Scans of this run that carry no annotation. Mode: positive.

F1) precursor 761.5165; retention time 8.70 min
101.0956 (51)
103.0392 (70)
115.0747 (79)
117.0912 (74)
147.0654 (46)
158.1202 (60)
172.0897 (56)
186.1194 (52)
361.1864 (71)
362.1949 (43)
419.2266 (99)
447.2895 (48)
477.2680 (100)
593.3605 (90)
651.3995 (91)
709.4368 (53)
757.9868 (92)
758.4888 (43)

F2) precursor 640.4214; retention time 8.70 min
117.0903 (14)
133.0863 (13)
211.0991 (9)
301.2086 (10)
305.1525 (10)
313.2009 (11)
371.2402 (10)
389.2603 (9)
448.2981 (10)
462.2699 (9)
505.3472 (14)
525.3722 (10)
550.3544 (10)
580.7191 (10)
581.0521 (16)
581.3882 (13)
637.4047 (14)
640.4210 (100)

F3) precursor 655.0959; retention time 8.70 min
144.0779 (13)
233.1769 (9)
321.2371 (10)
331.2104 (9)
389.2557 (9)
426.7864 (8)
447.2964 (16)
505.3358 (9)
545.3689 (9)
570.3392 (9)
595.3939 (11)
596.0613 (10)
600.4024 (12)
641.3749 (9)
651.4333 (8)
652.1101 (8)
652.7286 (8)
655.0940 (100)

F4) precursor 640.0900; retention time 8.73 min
87.0494 (7)
101.0679 (6)
166.0956 (9)
175.1348 (9)
305.1578 (7)
371.2455 (7)
382.2242 (7)
447.2966 (8)
448.2942 (7)
491.7946 (6)
535.3472 (7)
582.3963 (5)
585.3975 (9)
637.0649 (6)
637.4041 (6)
637.7423 (15)
638.0626 (7)
640.0869 (100)

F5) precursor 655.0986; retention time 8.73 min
117.0905 (10)
133.0906 (10)
175.1387 (12)
197.1114 (10)
361.2014 (9)
447.3125 (12)
448.2982 (10)
490.2704 (9)
535.8463 (10)
563.3765 (10)
595.3916 (12)
595.4016 (10)
595.7370 (13)
611.7582 (9)
651.5536 (11)
652.4070 (12)
653.3207 (9)
655.0930 (100)

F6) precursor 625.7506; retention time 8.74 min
117.0901 (14)
175.1344 (12)
240.9225 (9)
290.1743 (8)
313.2104 (9)
389.2514 (11)
393.9684 (9)
429.2783 (10)
440.2438 (9)
447.2954 (8)
478.9945 (8)
570.7164 (16)
622.0322 (26)
623.0384 (92)
623.3809 (13)
623.7266 (9)
624.0398 (18)
625.7461 (100)

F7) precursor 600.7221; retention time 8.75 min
115.0767 (13)
143.8470 (10)
188.1123 (9)
191.0960 (9)
337.1689 (9)
346.2011 (9)
363.2003 (14)
367.2112 (8)
389.2513 (12)
392.2482 (8)
433.2711 (9)
475.3064 (8)
554.8630 (9)
555.3671 (8)
564.3950 (10)
581.7272 (10)
595.3658 (10)
600.7184 (100)

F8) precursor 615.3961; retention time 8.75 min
81.0433 (11)
87.0446 (10)
103.0416 (10)
175.1406 (15)
273.1629 (10)
352.1139 (15)
363.1598 (12)
389.2525 (27)
426.2542 (10)
491.3091 (11)
505.3389 (17)
563.3755 (12)
596.0641 (13)
596.4066 (15)
596.7357 (13)
611.3876 (14)
613.8908 (19)
615.3948 (100)

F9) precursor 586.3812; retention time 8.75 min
108.0910 (14)
119.0689 (13)
131.0776 (16)
133.0869 (24)
177.1206 (13)
197.1199 (13)
255.1918 (13)
301.1425 (19)
305.1511 (14)
319.1338 (17)
361.2303 (13)
389.2528 (18)
391.1961 (18)
505.3409 (13)
519.8315 (13)
533.3186 (13)
576.3723 (13)
586.3784 (100)

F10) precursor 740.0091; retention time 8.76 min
103.0369 (58)
117.0921 (100)
137.1041 (41)
186.1250 (43)
215.1637 (48)
233.1721 (43)
255.1632 (50)
302.8409 (43)
329.2510 (44)
405.1709 (51)
433.2447 (43)
447.3023 (73)
491.2821 (46)
665.4122 (65)
678.4579 (72)
718.8071 (65)
737.4094 (42)
738.4894 (56)

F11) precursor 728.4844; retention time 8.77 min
99.0791 (2)
115.0733 (2)
117.0937 (2)
157.1221 (2)
175.1361 (2)
219.1407 (1)
329.1926 (1)
331.1776 (2)
447.2649 (2)
673.4659 (2)
699.4844 (5)
699.9769 (5)
700.4828 (3)
703.4458 (2)
703.7944 (3)
704.1286 (3)
704.4594 (2)
728.4828 (100)

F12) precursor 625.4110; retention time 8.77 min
108.0864 (7)
117.0907 (7)
233.1892 (6)
373.9608 (6)
389.2603 (8)
447.2902 (9)
477.9900 (7)
505.3347 (8)
540.0122 (15)
558.0188 (12)
571.0510 (8)
578.3821 (8)
621.4186 (10)
622.0342 (96)
622.7166 (9)
623.0363 (40)
623.3737 (11)
625.4100 (100)

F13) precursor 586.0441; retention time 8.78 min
99.0822 (8)
108.0856 (14)
191.1231 (10)
300.8940 (8)
313.2048 (11)
331.2048 (9)
345.1888 (9)
363.1691 (8)
388.2363 (11)
403.2237 (11)
447.2918 (7)
493.2641 (9)
564.3679 (9)
566.7168 (7)
567.0505 (8)
567.3702 (13)
583.9001 (8)
586.0413 (100)

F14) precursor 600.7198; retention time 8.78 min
117.0916 (20)
133.0851 (16)
255.1549 (16)
313.2050 (14)
331.2091 (24)
363.1650 (26)
382.7252 (16)
389.2619 (25)
390.2640 (14)
393.2148 (17)
417.7672 (14)
421.2057 (15)
440.2721 (20)
465.2822 (23)
505.3392 (13)
527.3414 (15)
593.0123 (13)
600.7193 (100)

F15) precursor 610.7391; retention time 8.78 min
117.0893 (6)
177.1151 (6)
313.2002 (5)
389.2549 (8)
393.2067 (5)
394.2177 (5)
411.7614 (5)
437.2416 (7)
447.2937 (11)
476.2756 (5)
527.3387 (6)
527.8227 (5)
534.3292 (5)
592.8730 (5)
608.3762 (6)
608.7145 (7)
609.0400 (7)
610.7347 (100)

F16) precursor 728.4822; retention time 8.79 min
115.0763 (2)
186.1075 (2)
313.1940 (1)
331.1805 (1)
389.2165 (2)
389.2456 (3)
505.3094 (2)
505.3403 (2)
621.4243 (1)
679.4216 (2)
699.4813 (3)
699.9756 (3)
700.4943 (2)
700.9869 (1)
703.4577 (2)
704.4780 (2)
726.4396 (2)
728.4803 (100)

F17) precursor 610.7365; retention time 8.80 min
117.0928 (10)
175.1308 (5)
217.1232 (4)
382.2278 (4)
389.2501 (9)
393.2148 (7)
440.2672 (7)
447.2976 (6)
451.1454 (4)
498.3112 (4)
505.3277 (11)
535.3064 (4)
556.3716 (7)
566.7035 (6)
598.6207 (4)
601.3769 (4)
608.0449 (6)
610.7322 (100)

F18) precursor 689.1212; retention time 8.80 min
133.0875 (4)
177.1152 (4)
223.1218 (3)
349.1877 (6)
435.2814 (4)
581.3494 (5)
627.3530 (3)
627.3873 (4)
629.4172 (6)
630.0909 (6)
630.4310 (4)
630.7532 (4)
634.0817 (5)
639.3862 (6)
686.4339 (6)
687.0298 (4)
687.0883 (4)
689.1154 (100)

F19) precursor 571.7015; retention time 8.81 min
117.0926 (10)
128.0767 (7)
133.0845 (8)
276.2701 (8)
301.1384 (7)
313.2010 (10)
319.1321 (8)
327.1861 (8)
331.2165 (9)
333.1529 (9)
439.2690 (10)
449.2413 (12)
484.2878 (7)
493.2545 (7)
505.3405 (9)
563.3761 (11)
565.3221 (8)
571.7020 (100)

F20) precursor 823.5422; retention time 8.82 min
103.0387 (2)
108.0853 (3)
117.0925 (3)
137.1073 (2)
175.1343 (2)
186.1208 (3)
215.1445 (3)
233.1762 (3)
389.2551 (3)
405.2110 (4)
463.2563 (3)
788.0129 (2)
795.0313 (3)
795.5359 (2)
803.1523 (3)
811.5090 (3)
821.1883 (3)
823.5410 (100)

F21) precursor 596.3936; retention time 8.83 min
117.0907 (13)
119.0727 (6)
133.0864 (5)
144.0730 (8)
175.1316 (7)
184.8944 (6)
313.1953 (5)
331.2135 (5)
389.2529 (10)
447.2911 (13)
505.3286 (8)
506.3323 (5)
554.3345 (6)
571.7638 (5)
581.0468 (6)
581.3512 (7)
594.0494 (5)
596.3925 (100)

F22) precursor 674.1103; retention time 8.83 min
89.0610 (5)
115.0784 (5)
188.1115 (6)
389.2456 (8)
462.2781 (6)
512.3352 (8)
540.3219 (5)
593.3885 (5)
614.7458 (17)
615.0834 (6)
641.4590 (7)
670.4548 (16)
670.9577 (37)
671.4565 (31)
671.9591 (9)
672.0832 (7)
672.4084 (7)
674.1062 (100)

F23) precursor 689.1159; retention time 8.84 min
117.0910 (13)
133.0861 (9)
144.0799 (9)
157.1249 (11)
389.2492 (9)
447.3032 (17)
504.8483 (8)
505.3296 (9)
537.3501 (9)
577.3676 (11)
629.4230 (21)
629.7512 (22)
630.0817 (12)
630.7527 (11)
641.3766 (9)
679.4935 (9)
686.4321 (15)
689.1155 (100)

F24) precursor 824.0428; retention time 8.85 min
108.0849 (4)
117.0904 (7)
132.9912 (3)
233.1756 (3)
255.1516 (3)
291.2172 (4)
447.2943 (3)
487.3056 (3)
505.3344 (3)
521.2933 (3)
753.4504 (5)
766.1725 (3)
787.5391 (4)
794.5260 (2)
794.6945 (3)
795.0514 (3)
820.5053 (3)
824.0439 (100)

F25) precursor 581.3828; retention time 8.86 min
158.0923 (7)
233.1846 (8)
301.2086 (8)
331.1383 (6)
371.2402 (8)
389.2515 (12)
396.2486 (11)
407.2158 (6)
408.7657 (7)
429.2971 (7)
447.2990 (13)
448.2934 (7)
454.2914 (6)
523.3029 (9)
533.3889 (7)
579.0112 (9)
579.3455 (11)
581.3804 (100)

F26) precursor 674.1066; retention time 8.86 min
177.1104 (5)
233.1719 (5)
375.2260 (6)
433.2749 (6)
435.2648 (5)
447.2972 (5)
512.3273 (5)
535.3370 (8)
563.3650 (5)
614.7400 (6)
615.0731 (9)
619.7365 (6)
670.4500 (8)
670.9604 (12)
671.4120 (6)
671.4624 (19)
672.0868 (5)
674.1047 (100)

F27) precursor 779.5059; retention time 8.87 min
79.0603 (1)
99.0786 (1)
101.0960 (2)
103.0364 (1)
117.0906 (3)
161.0784 (2)
186.1195 (2)
233.1677 (1)
291.2112 (2)
375.1981 (2)
376.1963 (2)
389.2503 (2)
549.3361 (1)
665.4023 (1)
750.5024 (3)
751.0051 (3)
751.5031 (1)
779.5035 (100)

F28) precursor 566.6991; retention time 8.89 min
103.0381 (9)
115.0736 (15)
133.0864 (20)
158.9619 (13)
226.9469 (13)
255.1583 (18)
323.1911 (8)
353.6983 (8)
363.1938 (9)
371.2323 (9)
383.2800 (11)
419.2525 (13)
421.2386 (11)
437.2290 (9)
447.2810 (10)
505.3270 (11)
564.6852 (10)
566.6987 (100)

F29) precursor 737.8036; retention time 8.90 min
99.0768 (6)
108.0859 (7)
117.0927 (6)
133.0854 (5)
144.0779 (5)
408.2171 (6)
422.2388 (5)
451.2466 (5)
618.4924 (5)
678.0934 (6)
678.4407 (8)
678.7787 (6)
699.4698 (14)
699.9615 (15)
701.0002 (5)
735.4744 (30)
735.9800 (39)
737.8057 (100)

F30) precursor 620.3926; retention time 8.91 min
125.9903 (20)
289.9372 (21)
290.9264 (19)
331.9535 (12)
351.9587 (17)
389.2455 (12)
393.9648 (23)
403.2362 (12)
413.9676 (12)
417.2447 (13)
455.9873 (26)
475.9892 (21)
477.9869 (37)
478.9804 (21)
539.9994 (100)
558.0102 (43)
600.7256 (16)
620.3898 (80)

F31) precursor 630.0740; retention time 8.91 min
99.0776 (11)
103.0349 (6)
115.0714 (6)
117.0918 (7)
233.1715 (13)
293.1431 (6)
331.1044 (12)
418.2331 (6)
447.2514 (6)
447.2935 (11)
505.2904 (9)
506.2941 (7)
563.3567 (6)
627.3801 (16)
627.7143 (7)
628.0596 (7)
628.3856 (6)
630.0720 (100)

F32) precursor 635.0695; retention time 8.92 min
103.0371 (11)
151.0812 (13)
157.1215 (11)
186.1157 (12)
313.1945 (12)
331.2019 (13)
349.1770 (11)
389.2452 (14)
391.2192 (11)
420.2591 (11)
447.2861 (17)
476.2916 (15)
505.3213 (12)
563.3654 (16)
615.3965 (17)
621.4124 (19)
632.4039 (11)
635.0661 (100)

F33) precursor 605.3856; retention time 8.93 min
117.0907 (11)
301.2029 (8)
307.1744 (6)
309.1259 (6)
319.1337 (6)
331.1100 (6)
361.2115 (6)
366.2066 (9)
403.2312 (9)
447.2900 (6)
449.2982 (7)
461.7855 (8)
488.3177 (7)
521.3141 (6)
547.1117 (6)
561.3580 (7)
603.4027 (13)
605.3833 (100)

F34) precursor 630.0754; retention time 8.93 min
87.0425 (10)
177.1113 (8)
195.1097 (7)
331.1026 (7)
371.2510 (10)
393.2093 (7)
447.2945 (7)
505.3400 (8)
534.3243 (8)
554.3615 (7)
563.3589 (9)
603.3950 (8)
605.3727 (7)
627.3834 (9)
627.7209 (10)
628.0563 (9)
628.3800 (13)
630.0743 (100)

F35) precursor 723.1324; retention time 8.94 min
102.0662 (6)
117.0884 (5)
144.0783 (5)
157.1206 (9)
255.1594 (4)
565.3483 (5)
663.7665 (5)
664.0935 (6)
668.1292 (4)
668.4418 (4)
668.7415 (5)
674.4290 (7)
711.4385 (5)
720.1082 (5)
720.4612 (8)
720.9832 (6)
721.4846 (39)
723.1308 (100)

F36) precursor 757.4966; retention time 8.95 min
115.0743 (3)
131.0326 (2)
251.8455 (2)
291.2144 (2)
372.2397 (2)
389.2061 (3)
389.2488 (3)
447.2520 (2)
593.3823 (2)
621.3915 (2)
697.4603 (3)
697.8127 (2)
728.4889 (5)
728.9877 (6)
737.4607 (3)
737.7936 (2)
738.1200 (2)
757.4946 (100)

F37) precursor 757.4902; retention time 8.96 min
87.0438 (2)
108.0804 (2)
117.0536 (2)
117.0892 (4)
175.1263 (3)
197.1087 (2)
389.2451 (2)
447.2926 (3)
505.3331 (2)
563.3369 (2)
621.4229 (2)
697.8011 (2)
702.4461 (2)
728.4865 (3)
728.9880 (2)
729.5028 (3)
755.4333 (2)
757.4892 (100)

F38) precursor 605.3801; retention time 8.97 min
117.0884 (23)
133.0831 (16)
173.0998 (22)
186.1231 (14)
197.1156 (16)
233.1681 (14)
277.2142 (17)
309.1143 (19)
329.2386 (27)
331.2035 (13)
392.2223 (16)
401.2421 (15)
407.2246 (16)
418.2466 (13)
561.3535 (14)
563.3615 (13)
603.3992 (19)
605.3822 (100)

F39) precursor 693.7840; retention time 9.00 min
115.0748 (4)
133.0842 (8)
175.1308 (4)
313.1921 (4)
363.1983 (4)
367.2121 (4)
388.2189 (4)
447.2885 (5)
461.2861 (4)
493.2916 (4)
621.4074 (4)
634.7562 (5)
635.0814 (4)
668.7582 (4)
691.4288 (4)
691.7710 (4)
692.0751 (4)
693.7801 (100)

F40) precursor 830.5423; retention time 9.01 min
115.0741 (1)
117.0898 (1)
157.1198 (1)
361.1784 (2)
409.2641 (2)
447.2881 (1)
467.3072 (2)
477.2645 (2)
491.2722 (2)
505.3290 (2)
621.4174 (1)
709.4385 (2)
768.4761 (1)
786.5072 (2)
801.5179 (2)
825.4997 (1)
828.5024 (1)
830.5447 (100)

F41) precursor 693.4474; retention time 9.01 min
87.0445 (5)
101.0826 (5)
115.0736 (7)
117.0914 (6)
133.0840 (9)
144.0764 (6)
175.0947 (5)
177.1091 (8)
283.1963 (6)
389.2456 (5)
403.2349 (4)
451.2549 (5)
532.3660 (5)
634.0878 (6)
634.7524 (5)
691.5117 (4)
691.7599 (5)
693.4498 (100)

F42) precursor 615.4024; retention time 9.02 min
115.0753 (12)
117.0902 (10)
329.2403 (17)
330.2429 (10)
331.2040 (5)
360.2073 (6)
388.2200 (6)
389.2410 (6)
389.7295 (8)
402.2336 (8)
447.2891 (10)
505.3292 (5)
523.2943 (5)
534.3314 (6)
563.8657 (6)
595.3664 (7)
613.4452 (12)
615.3977 (100)

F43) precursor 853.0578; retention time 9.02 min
103.0387 (4)
117.0897 (4)
133.0842 (4)
157.1160 (4)
165.0789 (3)
186.1185 (6)
215.1469 (4)
233.1725 (3)
389.2544 (3)
406.8838 (3)
433.2583 (4)
621.4242 (4)
696.4288 (3)
710.4694 (3)
737.4964 (3)
811.4944 (4)
850.4642 (3)
853.0587 (100)

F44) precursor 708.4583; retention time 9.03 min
89.0614 (5)
103.0407 (7)
133.0835 (6)
157.1228 (7)
175.1342 (8)
477.2946 (5)
506.8063 (7)
537.3036 (6)
569.3121 (6)
638.4037 (8)
648.7543 (13)
649.0941 (11)
664.0862 (7)
705.4704 (6)
706.1235 (7)
706.4551 (12)
706.9542 (9)
708.4571 (100)

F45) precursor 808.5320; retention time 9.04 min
101.0967 (1)
115.0747 (2)
117.0901 (3)
157.1203 (2)
175.1319 (2)
375.1949 (3)
433.2378 (2)
491.2744 (2)
505.3256 (2)
549.3228 (2)
607.3666 (2)
621.4273 (1)
665.3992 (2)
723.4473 (2)
724.4577 (2)
779.5308 (3)
781.4785 (1)
808.5311 (100)

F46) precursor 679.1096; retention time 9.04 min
117.0903 (5)
133.0849 (3)
144.0781 (4)
175.1338 (5)
221.1419 (3)
305.1551 (3)
439.2798 (3)
448.2914 (3)
468.2877 (3)
491.2876 (5)
505.3371 (4)
619.4120 (4)
624.4209 (4)
642.3741 (3)
665.3984 (3)
676.4275 (4)
677.0884 (3)
679.1082 (100)

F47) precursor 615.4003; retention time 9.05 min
87.0427 (11)
103.0402 (14)
197.1173 (15)
329.2365 (18)
330.2489 (12)
387.2182 (11)
388.2281 (14)
389.2428 (13)
438.2841 (11)
446.2716 (11)
447.2971 (19)
453.2738 (12)
507.2697 (10)
511.8360 (11)
516.7952 (10)
612.7085 (11)
613.4199 (14)
615.4023 (100)

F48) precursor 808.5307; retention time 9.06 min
108.0845 (2)
117.0889 (3)
159.1378 (2)
186.1256 (3)
233.1798 (1)
313.1961 (2)
447.2919 (2)
491.2790 (2)
549.3204 (2)
607.3671 (2)
723.4504 (1)
779.5234 (3)
780.0158 (3)
780.5267 (2)
781.4922 (2)
786.8629 (2)
805.5023 (2)
808.5303 (100)

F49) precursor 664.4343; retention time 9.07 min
87.0434 (4)
108.0878 (5)
175.1298 (5)
372.2291 (3)
407.2150 (4)
411.2333 (5)
419.2574 (4)
441.2357 (4)
447.2892 (7)
493.2932 (4)
581.3386 (3)
609.3680 (3)
610.0787 (4)
621.4312 (4)
639.7210 (5)
656.3865 (4)
662.0793 (4)
664.4324 (100)

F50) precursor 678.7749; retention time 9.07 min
99.0832 (4)
108.0872 (4)
117.0913 (11)
188.1017 (4)
389.2523 (8)
417.2591 (4)
433.2720 (6)
447.2772 (3)
463.2839 (5)
505.3336 (6)
511.3101 (4)
563.3781 (7)
563.8672 (3)
583.3304 (5)
641.3626 (4)
676.4390 (5)
676.7544 (4)
678.7723 (100)

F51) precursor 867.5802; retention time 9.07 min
115.0736 (7)
157.1222 (3)
197.1161 (4)
215.1448 (4)
389.2466 (5)
447.2970 (3)
504.3172 (3)
551.3267 (3)
667.4233 (3)
783.4968 (3)
838.0510 (3)
839.5168 (3)
841.5523 (4)
864.2240 (3)
864.5659 (3)
864.9073 (5)
865.5476 (3)
867.5790 (100)

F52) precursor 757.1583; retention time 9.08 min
115.0761 (5)
117.0909 (5)
133.0818 (5)
173.0962 (4)
177.1131 (6)
433.2580 (4)
439.2816 (4)
446.0173 (4)
447.2954 (4)
449.2668 (4)
462.2784 (4)
469.2800 (4)
491.3124 (4)
581.3487 (5)
583.3539 (4)
697.8071 (5)
709.4881 (4)
757.1569 (100)

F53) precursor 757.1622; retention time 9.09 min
99.0807 (4)
101.0974 (3)
117.0931 (4)
188.1004 (4)
319.1732 (4)
417.2425 (4)
426.2450 (3)
433.2660 (3)
445.2819 (3)
447.2893 (3)
669.4022 (4)
697.8033 (4)
698.1457 (4)
710.7720 (3)
754.4841 (4)
755.1546 (3)
755.4511 (4)
757.1616 (100)

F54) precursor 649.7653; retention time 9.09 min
133.0860 (6)
233.1776 (5)
255.1561 (5)
331.2079 (6)
389.2533 (6)
451.2495 (5)
454.1734 (4)
454.2801 (4)
483.3099 (4)
505.3043 (4)
505.3336 (4)
567.3320 (5)
621.4211 (5)
639.3557 (5)
646.7377 (4)
647.0709 (10)
647.4332 (5)
649.7621 (100)

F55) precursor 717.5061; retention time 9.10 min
117.0909 (49)
157.1056 (28)
157.1243 (37)
175.1340 (43)
186.1224 (22)
233.1799 (24)
313.1972 (44)
331.2084 (31)
371.2426 (33)
389.2528 (52)
447.2957 (100)
505.3385 (54)
506.3420 (45)
561.3579 (24)
563.3776 (86)
621.4137 (62)
679.4687 (51)
680.4674 (21)

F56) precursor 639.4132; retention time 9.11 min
117.0938 (9)
133.0857 (11)
144.0752 (10)
366.2214 (12)
389.2433 (8)
396.2243 (9)
411.2634 (8)
417.2511 (11)
425.2632 (8)
425.7758 (9)
431.2717 (9)
440.2660 (10)
462.2794 (9)
620.0739 (12)
625.3703 (10)
636.0909 (9)
636.7433 (10)
639.4150 (100)

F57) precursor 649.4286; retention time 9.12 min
115.0764 (5)
117.0916 (8)
133.0858 (4)
166.0872 (5)
371.2408 (4)
395.2579 (4)
433.2755 (4)
447.2577 (5)
447.2937 (6)
497.8057 (4)
505.3369 (4)
554.3267 (7)
619.3980 (4)
621.4290 (6)
646.7419 (4)
647.4139 (4)
647.4614 (4)
649.4258 (100)

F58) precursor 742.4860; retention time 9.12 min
89.0617 (4)
99.0797 (4)
133.0859 (5)
166.0877 (4)
188.1016 (4)
389.2556 (3)
393.2089 (3)
407.2227 (5)
462.7966 (3)
505.3406 (3)
649.4052 (4)
687.4675 (3)
688.1224 (3)
688.7836 (3)
697.4512 (3)
711.4517 (4)
735.1714 (3)
742.4871 (100)

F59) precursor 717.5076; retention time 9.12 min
115.0746 (31)
117.0916 (36)
175.1344 (46)
186.1236 (23)
233.1758 (28)
313.1987 (26)
331.2124 (26)
389.2505 (60)
445.2788 (19)
447.2952 (100)
448.2964 (21)
505.3366 (47)
563.3776 (45)
619.3968 (19)
621.4200 (29)
679.4615 (25)
680.4639 (25)
714.4644 (19)

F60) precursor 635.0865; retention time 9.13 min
117.0899 (7)
133.0863 (6)
331.2060 (5)
349.1834 (4)
371.2458 (4)
389.2443 (9)
405.2458 (4)
509.2888 (4)
534.3394 (6)
568.3370 (4)
579.3663 (4)
610.0718 (5)
631.9081 (5)
632.0630 (6)
632.1608 (6)
632.4113 (9)
632.9158 (5)
635.0867 (100)

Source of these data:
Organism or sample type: Mus musculus
Acquired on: maXis
Sample: treatment stage: Post-treatment; treatment: 6SL in drinking water; time: day after treatment: d16; material: feces; method: C18 reverse phase, positive ESI LC-MS/MS
Keywords: Metabolomics
Repository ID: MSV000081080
